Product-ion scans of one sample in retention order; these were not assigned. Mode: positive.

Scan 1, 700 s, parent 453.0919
217.0190 = 27
259.0653 = 100
453.0956 = 26

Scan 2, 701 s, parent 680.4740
439.2018 = 5
495.2654 = 23
551.3250 = 26
607.3923 = 31
663.4548 = 100

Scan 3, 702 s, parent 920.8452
367.3359 = 4
369.3506 = 36
535.4714 = 8
621.5712 = 4
621.6078 = 3
623.5771 = 82
647.5666 = 4
647.5913 = 3
647.6403 = 4
649.5961 = 3
903.8152 = 5
920.8481 = 100

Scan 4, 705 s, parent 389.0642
116.9684 = 28
134.9786 = 4
195.0365 = 100
371.0551 = 21
389.0657 = 7

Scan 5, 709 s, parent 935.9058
59.0623 = 4
369.3444 = 1
370.3659 = 2
549.4787 = 2
551.5225 = 1
560.9974 = 1
635.5797 = 2
635.6447 = 2
636.5746 = 2
637.5837 = 1
638.5862 = 1
638.6344 = 1
661.6391 = 1
662.6078 = 1
662.6423 = 4
663.6099 = 1
664.6320 = 1
667.7739 = 1
828.6405 = 1
831.6150 = 2
853.7298 = 6
877.7285 = 2
917.7783 = 1
918.7791 = 3
918.7966 = 1
918.8218 = 1
918.9031 = 2
932.8513 = 1
935.9026 = 100

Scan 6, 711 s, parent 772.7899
100.1123 = 3
167.1783 = 3
184.0727 = 11
279.2278 = 3
298.2719 = 6
425.3269 = 3
461.4353 = 3
475.5226 = 32
492.5562 = 10
517.4972 = 3
549.4947 = 3
608.8248 = 4
643.6272 = 4
690.5181 = 4
755.7720 = 87
772.7862 = 100

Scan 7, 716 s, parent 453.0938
217.0178 = 28
259.0630 = 100
453.0933 = 26

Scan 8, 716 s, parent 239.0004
59.0527 = 3
77.0401 = 3
80.9489 = 3
88.9406 = 5
89.0588 = 2
96.0810 = 2
98.9793 = 2
105.0341 = 19
112.9543 = 2
115.9532 = 2
116.9687 = 53
117.0955 = 2
117.9726 = 19
118.9769 = 5
119.0924 = 2
133.0835 = 2
134.9781 = 3
136.9850 = 4
152.8907 = 4
163.0762 = 28
180.1211 = 2
180.9791 = 8
181.0125 = 3
195.0337 = 6
196.0402 = 24
197.0416 = 45
204.1029 = 2
221.1190 = 4
221.1482 = 4
222.1441 = 3
222.2022 = 2
239.0015 = 100

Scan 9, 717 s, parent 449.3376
59.0626 = 93
116.9695 = 13
195.0356 = 47
196.0394 = 13
197.0426 = 10
217.0125 = 6
232.9819 = 8
239.0041 = 17
254.0827 = 5
254.9887 = 16
255.0778 = 5
255.0970 = 6
255.1225 = 5
255.1846 = 7
272.9881 = 5
278.9750 = 7
284.9693 = 4
322.9631 = 4
329.0227 = 7
329.0558 = 5
344.9614 = 5
345.0204 = 4
361.0335 = 8
367.1259 = 6
369.2937 = 8
387.0838 = 17
388.9206 = 4
388.9457 = 8
389.0021 = 20
389.1597 = 10
389.2408 = 7
391.0625 = 5
404.9613 = 7
405.0209 = 5
414.3505 = 5
449.3380 = 100

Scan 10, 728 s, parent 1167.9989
429.3718 = 94
445.3680 = 38
503.4187 = 5
1167.9939 = 100

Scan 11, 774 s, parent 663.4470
195.0328 = 1
217.0201 = 2
383.1446 = 3
427.2491 = 2
439.2028 = 7
455.0204 = 1
469.0677 = 2
469.3297 = 4
495.2664 = 26
551.3323 = 25
607.3900 = 30
663.4551 = 100

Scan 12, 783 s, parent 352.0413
59.0626 = 5
146.8733 = 18
148.8889 = 28
195.0368 = 6
232.9827 = 100
250.9928 = 17
292.0176 = 11
293.0043 = 65
311.0154 = 11
335.2263 = 3
335.2834 = 6
352.0457 = 18

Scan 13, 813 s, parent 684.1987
195.0320 = 1
207.0330 = 5
217.0115 = 2
221.0830 = 5
281.0449 = 2
341.0233 = 17
355.0716 = 15
427.0002 = 1
429.0883 = 42
439.3663 = 1
467.4113 = 4
519.9890 = 2
579.8721 = 3
579.9229 = 2
579.9476 = 2
579.9950 = 5
623.8929 = 3
623.9274 = 2
623.9962 = 7
624.0251 = 3
640.0116 = 3
684.2007 = 100

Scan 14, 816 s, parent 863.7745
59.0621 = 5
217.0135 = 2
562.4729 = 2
563.4876 = 2
564.4991 = 8
576.5098 = 5
578.5308 = 7
579.5453 = 2
590.5303 = 4
592.5083 = 3
603.5366 = 2
611.8773 = 2
669.3205 = 2
679.4128 = 2
719.4623 = 2
722.4598 = 3
723.7501 = 2
725.8513 = 2
747.5706 = 2
764.6360 = 3
776.0092 = 2
779.3388 = 2
781.5462 = 16
803.4383 = 9
803.5438 = 3
803.8024 = 5
803.8638 = 3
804.0569 = 3
805.5012 = 2
805.6034 = 2
828.6932 = 4
834.0101 = 2
846.6961 = 4
846.9052 = 2
860.9851 = 2
863.7809 = 100

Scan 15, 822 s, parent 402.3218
59.0624 = 13
88.0739 = 5
111.0441 = 4
128.9526 = 10
129.0543 = 7
154.9333 = 6
156.9602 = 14
174.9722 = 6
195.0377 = 6
208.1404 = 4
214.9554 = 13
217.0177 = 13
237.9673 = 22
239.0072 = 4
256.9668 = 46
257.0016 = 8
259.0659 = 13
281.9579 = 28
283.2654 = 26
297.9693 = 4
301.2080 = 6
316.9755 = 5
317.1966 = 4
327.0749 = 6
339.1573 = 14
341.9466 = 57
342.0087 = 7
342.0909 = 21
343.3034 = 8
344.0872 = 24
367.2797 = 6
367.3047 = 11
384.3372 = 15
385.2039 = 6
385.2389 = 21
385.2972 = 100

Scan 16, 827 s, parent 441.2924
59.0626 = 6
128.9512 = 1
153.0019 = 2
182.9959 = 2
195.0395 = 3
201.0057 = 2
217.0173 = 6
238.9983 = 2
243.0175 = 3
256.9605 = 1
259.0649 = 4
260.9636 = 2
261.0287 = 8
276.9455 = 2
279.0418 = 2
293.0003 = 1
299.0103 = 3
314.9873 = 1
320.9663 = 1
320.9953 = 1
321.0507 = 4
321.2128 = 2
336.9131 = 1
337.0167 = 1
359.2467 = 5
364.1938 = 5
380.9218 = 2
380.9556 = 6
381.0126 = 8
381.0438 = 2
381.0710 = 2
383.3068 = 7
396.9621 = 1
424.2556 = 1
424.3368 = 2
441.2973 = 100

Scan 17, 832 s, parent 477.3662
59.0630 = 38
105.0294 = 4
116.9664 = 7
195.0365 = 32
217.0195 = 25
223.0279 = 14
237.0806 = 3
256.9804 = 3
259.0656 = 5
269.0001 = 3
269.0369 = 7
283.1497 = 2
283.2235 = 10
283.2454 = 2
298.8795 = 3
303.0469 = 5
313.0156 = 3
314.9903 = 9
315.0078 = 3
345.0964 = 9
356.9368 = 8
356.9615 = 5
356.9935 = 7
357.0118 = 7
365.1102 = 5
372.9427 = 12
372.9911 = 12
373.0162 = 5
395.0694 = 6
416.9601 = 7
416.9946 = 5
417.0564 = 45
417.1680 = 5
442.3310 = 3
460.2745 = 11
477.3722 = 100

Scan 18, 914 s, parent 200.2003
54.9879 = 6
71.9530 = 4
98.9759 = 100
114.0917 = 4
140.0018 = 14
158.9967 = 9
159.0330 = 7
200.2011 = 42

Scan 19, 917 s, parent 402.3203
59.0628 = 14
88.0794 = 6
128.9533 = 7
129.0566 = 7
154.9331 = 6
156.9623 = 17
161.0930 = 6
174.9749 = 7
196.9478 = 6
198.9622 = 8
214.9556 = 19
217.0210 = 11
237.9687 = 54
239.0041 = 8
256.9644 = 82
257.0031 = 32
259.0703 = 10
260.0688 = 13
281.9340 = 6
281.9603 = 54
283.2660 = 22
295.9726 = 5
297.9681 = 15
316.9542 = 11
339.1618 = 11
341.9472 = 100
341.9865 = 15
342.0953 = 23
344.0862 = 19
366.3225 = 6
367.3103 = 13
384.3292 = 13
385.2102 = 7
385.2414 = 15
385.2983 = 75
385.3519 = 12

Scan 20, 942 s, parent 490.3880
59.0633 = 5
83.0866 = 5
100.1132 = 55
116.9680 = 13
134.9814 = 4
195.0359 = 52
196.0395 = 33
237.0842 = 89
238.0868 = 85
295.1333 = 11
296.1414 = 22
341.9938 = 3
342.0122 = 4
429.9889 = 5
432.1141 = 12
455.3395 = 15
473.3044 = 4
490.3862 = 100

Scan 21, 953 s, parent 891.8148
59.0628 = 5
592.5253 = 1
727.8288 = 1
787.9286 = 1
806.5443 = 1
806.5728 = 3
809.5950 = 1
831.9825 = 1
833.5872 = 1
891.8067 = 100

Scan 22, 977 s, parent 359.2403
98.9754 = 1
128.9545 = 1
136.9225 = 1
140.9597 = 1
156.8915 = 1
178.9691 = 1
181.9203 = 1
194.9090 = 1
195.0319 = 1
196.9497 = 2
216.9450 = 1
217.0180 = 9
227.0595 = 2
238.9314 = 1
238.9990 = 15
239.0297 = 1
240.9879 = 2
254.9704 = 1
256.9651 = 4
256.9968 = 1
257.9702 = 5
267.2731 = 1
275.9800 = 1
296.9441 = 1
296.9650 = 1
298.8898 = 2
298.9539 = 6
299.0135 = 12
315.0256 = 1
315.0536 = 1
316.9520 = 1
317.0156 = 1
341.3023 = 4
342.0967 = 20
342.2955 = 1
359.2411 = 100

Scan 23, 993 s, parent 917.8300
59.0621 = 4
723.6075 = 3
822.4711 = 2
835.6550 = 2
917.8229 = 100

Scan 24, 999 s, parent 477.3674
59.0623 = 36
156.9840 = 3
195.0355 = 21
217.0182 = 20
223.0258 = 13
238.8624 = 4
254.8913 = 4
256.9645 = 6
259.0602 = 9
261.0312 = 3
263.0172 = 6
263.0966 = 8
269.0327 = 8
283.1479 = 3
283.2266 = 8
296.9022 = 7
298.8868 = 8
314.9004 = 4
314.9192 = 3
314.9879 = 13
345.0883 = 16
356.9300 = 14
356.9592 = 10
356.9994 = 18
365.1149 = 8
372.9475 = 16
372.9825 = 6
374.9375 = 7
398.9551 = 4
398.9797 = 4
416.9530 = 8
416.9872 = 25
417.0513 = 57
460.2700 = 12
460.2953 = 3
477.3707 = 100

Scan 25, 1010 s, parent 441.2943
59.0624 = 6
153.0030 = 3
158.9963 = 3
182.9983 = 5
195.0352 = 2
201.0053 = 4
217.0174 = 9
232.9884 = 3
243.0163 = 4
253.0946 = 2
256.9622 = 2
259.0652 = 3
260.9531 = 5
261.0269 = 15
273.0285 = 3
279.0375 = 2
298.9493 = 3
299.0025 = 2
314.9861 = 2
320.9486 = 2
320.9659 = 3
320.9904 = 3
321.0491 = 6
321.2076 = 2
338.9941 = 3
351.0634 = 2
359.2475 = 2
364.2006 = 4
380.9121 = 2
380.9566 = 12
381.0107 = 14
381.0599 = 2
383.3106 = 8
424.2458 = 3
424.3462 = 2
441.2985 = 100

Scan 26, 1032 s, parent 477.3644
59.0628 = 74
195.0354 = 35
217.0187 = 23
223.0276 = 20
226.9915 = 6
232.9773 = 15
237.0796 = 5
241.1091 = 8
254.8940 = 12
259.0636 = 11
261.0201 = 16
263.0156 = 8
263.0952 = 5
283.2275 = 12
296.9005 = 9
298.8875 = 10
312.9615 = 5
314.9308 = 9
314.9893 = 31
345.0927 = 24
356.8997 = 8
356.9317 = 26
356.9598 = 10
356.9990 = 6
357.0114 = 10
365.1122 = 9
372.9462 = 52
372.9973 = 18
398.9645 = 6
416.9803 = 70
417.0535 = 100
417.1511 = 25
433.0585 = 8
442.3208 = 8
460.2604 = 8
460.2811 = 11

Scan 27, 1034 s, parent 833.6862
59.0633 = 4
195.0349 = 2
562.4896 = 1
639.5312 = 1
649.5134 = 1
650.5155 = 1
650.5479 = 2
729.7875 = 1
737.4343 = 2
737.4604 = 1
773.3878 = 1
773.4138 = 5
773.5002 = 2
773.9281 = 1
774.5116 = 3
774.5244 = 1
774.5898 = 2
833.6931 = 100

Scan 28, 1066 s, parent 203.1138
82.9985 = 96
84.0023 = 4
101.0087 = 100
101.9515 = 14
101.9691 = 3
102.9684 = 5
111.0040 = 14
119.0202 = 9
120.9656 = 3
125.0275 = 6
142.9775 = 3
143.0206 = 30
143.0555 = 76
161.0278 = 4
161.0648 = 16
167.0863 = 3
185.0905 = 6
186.1076 = 4
203.1119 = 20

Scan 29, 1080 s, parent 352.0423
146.8738 = 20
148.8887 = 26
190.9371 = 4
232.9834 = 100
250.9934 = 18
292.0173 = 6
292.0310 = 3
292.0714 = 3
293.0062 = 81
311.0211 = 18
352.0456 = 21

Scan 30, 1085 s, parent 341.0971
98.9753 = 9
130.9388 = 3
132.9283 = 3
152.0625 = 5
154.9264 = 3
158.9042 = 12
158.9955 = 11
159.0310 = 2
160.9960 = 6
165.0717 = 6
167.0860 = 3
172.9439 = 6
192.9839 = 4
214.9547 = 16
218.9603 = 5
219.0144 = 7
219.0502 = 3
220.9118 = 2
220.9412 = 10
221.0276 = 3
229.0362 = 4
236.9378 = 7
238.9297 = 3
239.9768 = 2
247.0479 = 7
252.8770 = 4
256.9671 = 3
258.9413 = 4
258.9684 = 5
260.9533 = 5
280.9299 = 8
281.0578 = 3
296.9574 = 18
296.9925 = 4
299.9406 = 5
341.0954 = 100

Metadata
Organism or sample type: Homo sapiens
Treatment: electroconvulsive therapy
Method: QTOF positive mode
Material: blood plasma
Clinical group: treatment-resistant depression
Time: about 3 weeks, before tenth ECT
Data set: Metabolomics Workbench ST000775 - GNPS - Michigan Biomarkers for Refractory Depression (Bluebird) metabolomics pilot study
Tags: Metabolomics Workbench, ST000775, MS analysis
